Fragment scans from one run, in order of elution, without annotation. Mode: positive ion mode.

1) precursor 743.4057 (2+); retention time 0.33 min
strong (>30%): 244.9534 104.9930 186.9955 268.9978 128.9538 137.7845 226.9874 538.1406 299.0072 167.6935 1204.6774 246.9509 128.1739
medium (5-30%): 115.4624

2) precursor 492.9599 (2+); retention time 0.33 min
strong (>30%): 104.9927 186.9953 128.9536 82.9456 246.9510
medium (5-30%): 268.9989 80.9484
weak (<5%): 164.9482 96.9224 247.0045 391.9181 62.9824 188.9999 292.9607

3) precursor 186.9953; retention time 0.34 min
strong (>30%): 104.9927

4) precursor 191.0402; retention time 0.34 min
strong (>30%): 191.0403
medium (5-30%): 173.0298
weak (<5%): 62.9825 167.0553 149.0241 159.8647 75.0396 87.0985

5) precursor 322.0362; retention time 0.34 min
strong (>30%): 158.0301
medium (5-30%): 240.0327 104.9930
weak (<5%): 299.0623 80.9486

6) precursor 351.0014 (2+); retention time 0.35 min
strong (>30%): 104.9927 186.9954
medium (5-30%): 128.9536

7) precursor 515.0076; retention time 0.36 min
strong (>30%): 186.9955 104.9928 268.9983
medium (5-30%): 128.9537

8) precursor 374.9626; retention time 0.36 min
strong (>30%): 128.9537

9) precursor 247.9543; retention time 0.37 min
strong (>30%): 82.9456 104.9929
medium (5-30%): 105.9965 140.9809 222.9105 141.9715 100.0700 69.9572

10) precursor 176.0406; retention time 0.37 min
strong (>30%): 134.0190 176.0410
medium (5-30%): 135.0036 158.0296 86.9933 97.9465

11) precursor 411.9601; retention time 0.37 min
strong (>30%): 104.9926 82.9455 186.9945
medium (5-30%): 270.2945 316.8540 386.1877 349.1786 99.9030 297.8549 333.2708 223.9202

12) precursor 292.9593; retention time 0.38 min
strong (>30%): 128.9536

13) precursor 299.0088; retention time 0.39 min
strong (>30%): 135.0029
weak (<5%): 104.9927 62.9826 283.0315 128.9540

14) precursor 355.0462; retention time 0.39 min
strong (>30%): 191.0402 191.0764 91.0580
medium (5-30%): 128.9538 285.0099 62.9825

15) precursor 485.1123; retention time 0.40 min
strong (>30%): 485.1111 128.9537
medium (5-30%): 265.8245 158.1151 202.9438 166.9161

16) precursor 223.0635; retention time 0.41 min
strong (>30%): 223.0635 80.9486 82.9456
medium (5-30%): 207.0320 104.9927 91.0579
weak (<5%): 84.9171

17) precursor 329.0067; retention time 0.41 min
strong (>30%): 104.9928
medium (5-30%): 128.9537 247.0045 78.9565 82.9455
weak (<5%): 186.9954 89.9188

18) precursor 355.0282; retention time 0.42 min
strong (>30%): 191.0405 191.0767 91.0580 285.0101
medium (5-30%): 128.9537 190.9851 73.0479 111.8466

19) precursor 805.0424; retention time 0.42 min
strong (>30%): 226.9886 389.0909 705.4578 268.9969 570.7726 193.0794 148.8100 56.0225

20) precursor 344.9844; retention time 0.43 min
strong (>30%): 104.9927
medium (5-30%): 262.9810 62.9825 128.9533 285.0405 193.8681 227.1442 157.8471
weak (<5%): 93.9772 261.2927

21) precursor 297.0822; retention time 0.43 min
strong (>30%): 283.0295 91.0580
medium (5-30%): 58.5248 56.1524 53.5724

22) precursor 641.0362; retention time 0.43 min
strong (>30%): 226.9874 62.9825 186.9959 268.9988 289.1396 104.9935 296.9330 160.0000
medium (5-30%): 105.9753

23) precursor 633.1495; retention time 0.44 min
strong (>30%): 633.1505 181.1043 263.1542 188.1607 483.3625 135.1321 263.1817 131.9449

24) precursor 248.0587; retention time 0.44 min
strong (>30%): 225.0436 104.9926
medium (5-30%): 82.9455 129.0022

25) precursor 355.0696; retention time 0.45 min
strong (>30%): 191.0772 91.0580 285.0098 191.0402 128.9533
medium (5-30%): 324.2891 216.0003 131.1205 73.0475

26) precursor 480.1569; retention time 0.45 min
strong (>30%): 91.0581 268.1705 273.6565 105.5597 53.5345 76.1960 72.7997 56.2488 50.8204 50.1756

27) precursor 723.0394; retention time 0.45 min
strong (>30%): 226.9881 268.9980 121.3525 104.9929 128.2315 99.5611 53.8447 72.1943 90.6536 53.5490 63.6602 74.8391 59.2839

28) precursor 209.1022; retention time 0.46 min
strong (>30%): 167.0556 135.0807
medium (5-30%): 149.0229 149.0445 84.0339 169.0346 148.0334 177.9083 178.0971

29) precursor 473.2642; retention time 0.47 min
strong (>30%): 59.0613

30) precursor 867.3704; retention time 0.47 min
strong (>30%): 453.1673
medium (5-30%): 128.9538 292.9594
weak (<5%): 463.4469 626.8253 227.8642

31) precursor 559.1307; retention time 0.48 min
strong (>30%): 559.1318 226.9874
medium (5-30%): 62.9827 186.9955 144.9851 430.2577 543.9411 294.7385 207.1534 111.9788 356.8655

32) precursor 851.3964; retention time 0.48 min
strong (>30%): 437.1935
weak (<5%): 515.5692 518.3085 301.1610 143.9789 197.8459 448.9161

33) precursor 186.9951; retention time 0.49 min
strong (>30%): 104.9927

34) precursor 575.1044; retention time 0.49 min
strong (>30%): 104.9927 247.0039 128.9539 186.9960 363.0046
medium (5-30%): 246.9799

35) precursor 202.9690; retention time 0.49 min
strong (>30%): 119.0191 137.0297 62.9825
medium (5-30%): 161.0661 120.9664 179.0768 50.0014

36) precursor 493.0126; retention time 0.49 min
strong (>30%): 104.9927 247.0039
medium (5-30%): 186.9958 128.9535 294.7256 55.0674

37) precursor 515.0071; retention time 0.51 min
strong (>30%): 186.9953 104.9927 268.9985
medium (5-30%): 128.9537

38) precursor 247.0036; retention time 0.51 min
strong (>30%): 104.9928
medium (5-30%): 82.9456
weak (<5%): 124.0866 138.9553 162.0901 123.0029

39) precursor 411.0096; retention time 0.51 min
strong (>30%): 104.9928 247.0047
medium (5-30%): 247.0283 241.8696 218.0275 186.9952 221.9147 184.0797 118.9370

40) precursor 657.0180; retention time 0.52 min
strong (>30%): 104.9928 247.0039 329.0067 275.0118 225.9805 484.2696 256.7922 201.0980 84.9143

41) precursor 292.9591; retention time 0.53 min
strong (>30%): 128.9536
weak (<5%): 92.1554 226.0774 97.3878

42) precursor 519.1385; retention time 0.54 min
strong (>30%): 437.1933 299.0615 167.0553
medium (5-30%): 77.9886

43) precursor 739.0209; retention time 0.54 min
strong (>30%): 268.9992 145.0696 589.9479 539.6483 218.2411

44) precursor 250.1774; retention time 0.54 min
strong (>30%): 227.0226 250.1786 247.0108 203.9542 96.0932 136.0513 79.9462 94.0740

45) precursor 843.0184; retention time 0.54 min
strong (>30%): 268.9972 575.1968 231.2052 488.0131 566.2370 120.1123 117.9546 222.0951 200.9406 222.2043 139.1259

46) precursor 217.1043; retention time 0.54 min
strong (>30%): 217.1044
medium (5-30%): 67.9126 62.8993 52.9363 52.9184

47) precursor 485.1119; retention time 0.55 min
strong (>30%): 485.1166
medium (5-30%): 177.2079 175.1472 50.9689

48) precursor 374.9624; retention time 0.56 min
strong (>30%): 128.9538
medium (5-30%): 335.6886 319.5830 70.6812 119.2389 88.4619 59.4295 57.8790 58.5245

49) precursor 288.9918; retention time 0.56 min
strong (>30%): 64.9782 104.9928
medium (5-30%): 94.2260 101.2308 113.6568 96.8496 100.5013 153.6021 52.2493 81.5461 51.1854 63.0757 52.8156 60.2464

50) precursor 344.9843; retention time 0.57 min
strong (>30%): 104.9927
medium (5-30%): 262.9805 261.0313
weak (<5%): 292.7242 93.9516

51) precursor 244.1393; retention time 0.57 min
strong (>30%): 119.0192 161.0658 137.0296 179.0766 142.0351 160.0454
medium (5-30%): 101.0093 184.0822 87.9675

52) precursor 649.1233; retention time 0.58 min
strong (>30%): 538.0330 209.1016 110.9605 415.9827 521.2227 245.7988 587.1445 133.9373 388.4329 494.7456 64.8950 137.9572

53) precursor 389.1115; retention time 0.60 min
strong (>30%): 309.9662 62.0498 50.0049 98.9925

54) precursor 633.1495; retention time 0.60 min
strong (>30%): 226.6889 377.6738 160.1887 71.8684 245.6639 120.9410 243.4265 83.3868 87.8463 163.2782 52.3704

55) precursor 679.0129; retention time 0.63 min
strong (>30%): 268.9992 186.9954 179.1020 591.2010 181.1010 63.9918 66.9496

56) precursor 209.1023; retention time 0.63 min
strong (>30%): 167.0553 135.0803
medium (5-30%): 149.0240 149.0462 91.0912

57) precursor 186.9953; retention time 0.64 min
strong (>30%): 104.9927

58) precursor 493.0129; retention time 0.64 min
strong (>30%): 104.9927 247.0035
medium (5-30%): 186.9955 55.9956

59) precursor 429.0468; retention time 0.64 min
strong (>30%): 359.0277 167.0553 206.1462 168.8274 339.9639 91.0578

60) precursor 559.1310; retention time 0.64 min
strong (>30%): 559.1309 98.1064 478.1352 484.2289

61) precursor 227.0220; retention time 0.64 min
strong (>30%): 62.9826 144.0326
medium (5-30%): 121.0169 162.0437 139.0273 163.0635 220.1222 148.1441 63.0713

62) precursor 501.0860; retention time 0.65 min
strong (>30%): 171.3539 207.6884 470.3578 92.1627 95.6157 249.8232 81.3037 64.6183 82.2640 79.3651 57.1043 60.1455

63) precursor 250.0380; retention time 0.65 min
strong (>30%): 229.0010 116.1051 79.1043 193.0933 90.0362 51.0097 51.9044

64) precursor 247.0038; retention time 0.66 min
strong (>30%): 104.9928
weak (<5%): 82.9455 79.3885 197.5409 139.6159 154.3560 51.4626

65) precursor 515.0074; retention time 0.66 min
strong (>30%): 186.9953 104.9928 268.9979
medium (5-30%): 501.8354 328.8447 94.0307 209.2598 88.9683

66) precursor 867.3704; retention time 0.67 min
strong (>30%): 451.4469 622.0479 268.7469 130.0900 124.8594

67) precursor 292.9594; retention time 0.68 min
strong (>30%): 128.9537
medium (5-30%): 158.4247
weak (<5%): 129.5576 148.7717 115.6942 128.4345 69.5622 50.9172

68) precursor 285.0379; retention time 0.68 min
strong (>30%): 225.0431 62.9827 227.0404 285.0379
medium (5-30%): 225.0616 120.9665 137.0004 229.0190 172.9877 63.0400 95.9528

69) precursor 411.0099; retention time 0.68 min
strong (>30%): 104.9926 247.0037
medium (5-30%): 218.7987 159.0172 79.9769

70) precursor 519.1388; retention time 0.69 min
strong (>30%): 289.7693 167.0553 75.0205 167.8770 202.7656

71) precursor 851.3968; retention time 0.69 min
strong (>30%): 437.1926 129.4156 171.1347
medium (5-30%): 103.1494 714.3055 74.4055

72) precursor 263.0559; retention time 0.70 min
strong (>30%): 104.9928 263.0562 161.0661 179.0763 119.0191
medium (5-30%): 137.0297 197.0454 94.9387 207.1233

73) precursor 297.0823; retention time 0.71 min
strong (>30%): 283.0296
medium (5-30%): 91.0581 225.0422 281.0501 256.2631

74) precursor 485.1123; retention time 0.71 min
strong (>30%): 476.2663 107.8330 103.2227 201.1438 127.2353 56.1070 62.4784

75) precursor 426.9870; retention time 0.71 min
strong (>30%): 104.9927 262.9819 323.1811 87.1200

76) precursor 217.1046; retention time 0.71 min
strong (>30%): 217.1048
medium (5-30%): 92.1555 142.4604 167.5798 188.6843 112.1648 168.4684 78.3255 191.0358 51.2889 63.9783

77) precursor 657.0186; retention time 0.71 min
strong (>30%): 578.2898 379.1421 341.3489 223.8896 109.8751 103.0434

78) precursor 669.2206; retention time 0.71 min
strong (>30%): 347.0798 313.7925 59.0614 326.9572

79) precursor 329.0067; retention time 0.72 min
strong (>30%): 104.9927
medium (5-30%): 247.0041 227.0225
weak (<5%): 298.2139 302.1313

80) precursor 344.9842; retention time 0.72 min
strong (>30%): 104.9928
medium (5-30%): 262.9809 261.0294 55.9350 111.0263

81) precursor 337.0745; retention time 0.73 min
strong (>30%): 337.0749
weak (<5%): 221.8664 65.0753 79.0542 327.7891 58.9324

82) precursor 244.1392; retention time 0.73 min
strong (>30%): 119.0192 161.0658 142.0351 179.0763 137.0296 160.0453
medium (5-30%): 101.0089 184.0810 241.7968
weak (<5%): 126.0474 67.0949

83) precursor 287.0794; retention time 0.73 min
strong (>30%): 227.0210 229.0018 204.9943 62.9827
medium (5-30%): 227.0415 97.0703 87.0005

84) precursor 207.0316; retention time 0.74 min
strong (>30%): 143.0361 161.0471 139.0596 135.8459 163.0844
medium (5-30%): 55.9020 55.0381

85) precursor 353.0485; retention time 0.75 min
strong (>30%): 128.9538
medium (5-30%): 78.7434 243.4324 90.3785 61.8081 75.7361 155.0872 69.5523

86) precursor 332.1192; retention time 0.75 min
strong (>30%): 223.0630 225.0420 247.2739 61.0589 133.8244 95.0685

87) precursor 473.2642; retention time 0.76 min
strong (>30%): 59.0613

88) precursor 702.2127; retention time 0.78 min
strong (>30%): 655.3331 359.0288 358.2316 272.9238 230.7654

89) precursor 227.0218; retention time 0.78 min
strong (>30%): 62.9826 144.0321 121.0167
medium (5-30%): 162.0429 227.0215 139.0271 181.0745 163.0633 167.0543 184.9472 63.0129

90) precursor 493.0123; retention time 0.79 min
strong (>30%): 104.9927 247.0038 116.0252 401.4169 301.9924 244.7496

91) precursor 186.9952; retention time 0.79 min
strong (>30%): 104.9927
weak (<5%): 92.1551 145.7406 121.0167

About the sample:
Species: Homo sapiens
Acquired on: Thermo Scientific Q Exactive Orbitrap
Material: cerebrospinal fluid
Clinical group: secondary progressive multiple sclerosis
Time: 6 months after transplantation
Method: lipidomics positive mode
Treatment: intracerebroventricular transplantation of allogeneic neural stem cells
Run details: time group: FU6
Dataset: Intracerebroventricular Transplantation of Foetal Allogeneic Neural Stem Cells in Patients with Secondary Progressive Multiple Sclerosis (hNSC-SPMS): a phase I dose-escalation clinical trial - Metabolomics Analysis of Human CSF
